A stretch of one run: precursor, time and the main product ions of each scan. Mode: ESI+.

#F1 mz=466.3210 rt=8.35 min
Peak m/z,Rel. Int.
267.1985,46
291.8081,9
301.0067,40
400.8181,23
410.7900,9
420.7933,29
463.3012,52
464.3376,14
466.3177,100

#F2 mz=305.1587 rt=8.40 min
Peak m/z,Rel. Int.
84.9045,2
248.8981,5
251.9106,6
262.9019,7
305.1580,100

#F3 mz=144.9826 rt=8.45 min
Peak m/z,Rel. Int.
109.1630,5
121.9653,100
144.9810,96

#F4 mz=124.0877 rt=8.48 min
Peak m/z,Rel. Int.
123.0896,17
123.9606,3
124.0344,4
124.0876,100

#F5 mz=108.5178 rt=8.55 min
Peak m/z,Rel. Int.
107.9692,69
108.0841,100

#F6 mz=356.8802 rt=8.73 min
Peak m/z,Rel. Int.
80.9489,11
151.1118,19
165.1710,5
208.9146,36
218.9384,22
240.9175,26
289.0894,20
309.9020,34
338.1704,18
338.8672,100
339.8696,19
355.2791,19

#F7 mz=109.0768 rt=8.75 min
Peak m/z,Rel. Int.
109.0754,100
109.1019,20

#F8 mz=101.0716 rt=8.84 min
Peak m/z,Rel. Int.
100.1134,14
101.0726,100
101.1064,21

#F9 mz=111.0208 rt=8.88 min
Peak m/z,Rel. Int.
110.0725,52
111.0397,26
111.0641,14
111.0932,100

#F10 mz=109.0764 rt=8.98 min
Peak m/z,Rel. Int.
108.0585,26
109.0775,100

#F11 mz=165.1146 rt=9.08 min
Peak m/z,Rel. Int.
107.0560,21
125.1115,44
165.1173,100

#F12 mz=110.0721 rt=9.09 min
Peak m/z,Rel. Int.
108.5170,25
110.0729,100

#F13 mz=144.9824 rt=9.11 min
Peak m/z,Rel. Int.
121.9674,100
123.9698,28
144.9812,61

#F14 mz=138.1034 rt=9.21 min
Peak m/z,Rel. Int.
137.1078,52
138.0756,24
138.1020,100

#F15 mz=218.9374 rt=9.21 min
Peak m/z,Rel. Int.
177.0877,14
200.9246,100
202.9135,15
218.9358,48

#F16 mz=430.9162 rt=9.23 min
Peak m/z,Rel. Int.
107.9667,13
226.9531,100
300.8940,14
322.8648,38
363.2167,4
368.8350,5
368.8727,13
386.8805,9
429.2609,12
429.2915,10

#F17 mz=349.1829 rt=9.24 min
Peak m/z,Rel. Int.
213.0634,16
264.9791,3
301.8812,4
349.1840,100

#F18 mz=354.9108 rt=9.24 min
Peak m/z,Rel. Int.
172.9804,31
217.9161,36
218.9388,52
222.9118,100
224.9066,44
229.0183,5
240.9175,39
242.8638,34
279.2336,34
283.2883,46
285.8082,10
286.9927,33
308.8996,21
308.9312,11
309.3054,12
309.9112,27
338.8595,49

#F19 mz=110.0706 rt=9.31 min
Peak m/z,Rel. Int.
99.5145,10
110.0741,100

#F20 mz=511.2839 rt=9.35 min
Peak m/z,Rel. Int.
142.9387,100
142.9778,7
143.0416,3
160.9456,18
183.9582,15
262.8747,14
265.7460,4
280.8724,20
284.8521,14
300.8393,4
302.2083,10
321.0663,17
344.8716,9
398.7870,9
400.8343,11
407.9489,10
418.8578,10
462.8420,15
468.8358,8
469.7438,10
511.2784,30

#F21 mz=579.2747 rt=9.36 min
Peak m/z,Rel. Int.
101.0720,7
142.9391,8
144.9408,7
164.9197,100
165.9245,3
210.9205,11
222.9061,5
235.1130,4
238.9063,3
262.8931,7
279.1302,5
281.2406,1
283.2582,6
311.3199,5
322.8723,4
332.8763,5
342.8448,5
344.8198,6
366.7965,6
420.8288,7
466.7233,6
467.7141,3
482.7858,2
518.8542,5
529.2793,5
535.5092,5
577.3637,3
579.2665,14

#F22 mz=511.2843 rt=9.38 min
Peak m/z,Rel. Int.
142.9386,100
144.9369,4
145.0366,3
160.9547,5
224.8978,3
233.2280,3
240.9153,3
271.2241,2
376.9771,2
398.8338,3
422.8441,2
450.8289,2
451.0720,4
463.7437,3
468.8418,2
511.2784,19

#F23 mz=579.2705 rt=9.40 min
Peak m/z,Rel. Int.
142.9397,11
164.9204,100
166.9134,5
166.9403,3
182.9263,5
210.9238,24
337.2570,1
352.8344,5
370.3665,3
382.8293,5
386.7996,3
452.8228,3
484.7321,3
490.8150,2
511.2723,2
512.2727,3
513.2897,3
530.7363,4
577.3094,2
577.3595,4
577.5098,5

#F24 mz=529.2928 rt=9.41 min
Peak m/z,Rel. Int.
142.9394,100
158.9195,16
158.9611,9
160.9455,18
171.0369,3
175.1262,2
382.8353,10
451.9735,6
467.8158,9
511.2736,51
512.2844,33
513.0086,5

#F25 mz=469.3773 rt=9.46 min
Peak m/z,Rel. Int.
269.2914,6
312.1897,22
345.7961,14
423.7819,7
448.3596,5
467.3214,20
467.3530,15
467.3760,12
469.3766,100

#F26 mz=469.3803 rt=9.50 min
Peak m/z,Rel. Int.
163.9776,12
230.9850,8
283.0926,7
287.1851,8
336.9820,6
422.7924,23
422.9710,5
424.9458,7
466.9706,11
467.3606,8
469.3765,100

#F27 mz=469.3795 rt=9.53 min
Peak m/z,Rel. Int.
178.1608,4
235.0547,21
267.1507,14
287.1891,28
346.1256,4
352.8418,21
393.0952,14
410.2313,14
420.7749,4
420.8175,10
421.8423,16
469.3824,100

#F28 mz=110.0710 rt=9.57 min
Peak m/z,Rel. Int.
99.5102,100
108.5205,79
110.0692,83

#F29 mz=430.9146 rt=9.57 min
Peak m/z,Rel. Int.
80.9446,82
82.9440,43
83.9208,9
90.9718,35
158.9637,84
196.0398,31
226.9468,100
226.9705,43
261.1926,44
294.9436,88
340.1752,6
340.8639,21
368.8678,26
383.8653,19
384.2506,42
429.0070,14
429.3274,30

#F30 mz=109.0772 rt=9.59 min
Peak m/z,Rel. Int.
108.0797,12
109.0758,100

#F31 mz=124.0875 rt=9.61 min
Peak m/z,Rel. Int.
107.0672,4
124.0875,100

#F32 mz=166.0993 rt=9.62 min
Peak m/z,Rel. Int.
124.0878,95
149.0680,23
166.1032,100

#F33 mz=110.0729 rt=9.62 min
Peak m/z,Rel. Int.
109.0764,100
110.0716,45

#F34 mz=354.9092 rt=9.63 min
Peak m/z,Rel. Int.
80.9513,31
172.9801,7
184.8899,31
220.9266,14
222.9085,15
224.9097,27
240.9161,100
293.0547,30
308.9092,24

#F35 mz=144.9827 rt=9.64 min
Peak m/z,Rel. Int.
103.9566,14
121.9676,100
122.9605,3
123.9631,14
131.9599,12
144.9807,67

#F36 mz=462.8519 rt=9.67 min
Peak m/z,Rel. Int.
158.9665,70
183.2098,27
192.9676,6
213.9399,6
226.9539,100
259.1324,15
262.8869,14
324.9153,26
389.7643,19
461.2639,19

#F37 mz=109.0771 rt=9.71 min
Peak m/z,Rel. Int.
109.0775,100
109.1063,31

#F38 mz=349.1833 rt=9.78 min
Peak m/z,Rel. Int.
216.9139,7
218.9312,9
269.0184,11
281.3525,2
282.9812,9
291.1292,6
322.9283,7
347.1607,10
349.1828,100

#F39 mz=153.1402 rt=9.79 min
Peak m/z,Rel. Int.
125.0786,41
153.1372,100

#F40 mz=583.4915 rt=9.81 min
Peak m/z,Rel. Int.
177.0188,11
177.0495,20
209.0397,17
240.9167,20
249.9496,12
266.8839,16
300.9543,10
320.8706,16
344.8143,12
348.8917,12
382.8279,9
383.8471,9
386.8094,8
400.8333,15
406.7939,15
416.8825,13
422.8188,10
451.8222,8
470.8835,8
484.7415,14
518.8170,16
519.9543,15
535.0004,12
536.9922,11
539.4093,9
580.4649,18
581.2776,15
583.4902,100

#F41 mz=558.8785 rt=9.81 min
Peak m/z,Rel. Int.
90.9763,29
217.0748,32
218.9349,34
222.9158,24
226.9568,33
241.9221,33
244.8932,31
258.9330,45
301.8831,34
302.8708,46
308.9006,44
330.8859,23
338.8667,39
340.8847,34
364.8333,22
377.8831,39
380.8824,33
399.8775,25
422.0913,36
422.8274,36
444.8794,52
448.8433,27
450.8139,40
466.8594,100
489.3034,23
492.0269,41
494.8173,23
556.5295,25

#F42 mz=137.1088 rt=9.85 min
Peak m/z,Rel. Int.
128.4863,5
137.1069,100

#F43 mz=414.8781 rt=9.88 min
Peak m/z,Rel. Int.
240.9229,37
241.9189,18
261.2144,6
263.1827,9
265.8662,20
278.9040,15
286.9960,13
300.8852,100
302.8844,20
322.8524,23
326.9845,23
338.8622,18
339.8688,29
344.2250,25
356.8684,9
368.8651,12
370.8964,22
371.2376,15
399.8358,16
413.2834,19

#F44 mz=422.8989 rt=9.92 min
Peak m/z,Rel. Int.
151.8080,4
218.9396,23
222.9114,13
223.9059,14
224.9036,14
240.9189,100
245.2357,4
262.9041,24
284.8096,13
308.9032,44
308.9784,17
309.0143,10
309.7517,4
310.8964,7
318.7581,4
342.8352,22
348.9033,18
358.8302,17
360.8506,44
360.8850,4
376.8963,16
377.8866,11
391.4351,4

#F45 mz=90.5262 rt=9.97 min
Peak m/z,Rel. Int.
79.0175,59
88.0239,100

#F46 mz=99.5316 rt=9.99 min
Peak m/z,Rel. Int.
79.0188,35
88.0234,100
92.9458,1
97.0284,93
97.9510,2

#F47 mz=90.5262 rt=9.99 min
Peak m/z,Rel. Int.
79.0176,40
83.0421,7
87.9905,6
88.0015,6
88.0228,100
89.0139,2

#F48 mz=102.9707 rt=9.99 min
Peak m/z,Rel. Int.
79.0200,14
83.0122,3
84.9600,100
85.9619,2
88.0231,25
92.0168,2
97.0284,19
99.0248,4
102.9702,29

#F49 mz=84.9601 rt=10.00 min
Peak m/z,Rel. Int.
84.9595,100

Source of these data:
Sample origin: Homo sapiens
Instrument: maXis
Preparation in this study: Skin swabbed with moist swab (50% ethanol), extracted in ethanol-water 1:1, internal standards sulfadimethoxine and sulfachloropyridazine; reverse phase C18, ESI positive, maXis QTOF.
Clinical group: healthy
Extract: ethanol-water 1:1
Material: facial skin swab
Method: C18 reverse phase, ESI positive, maXis
Study: Shiseido skin samples
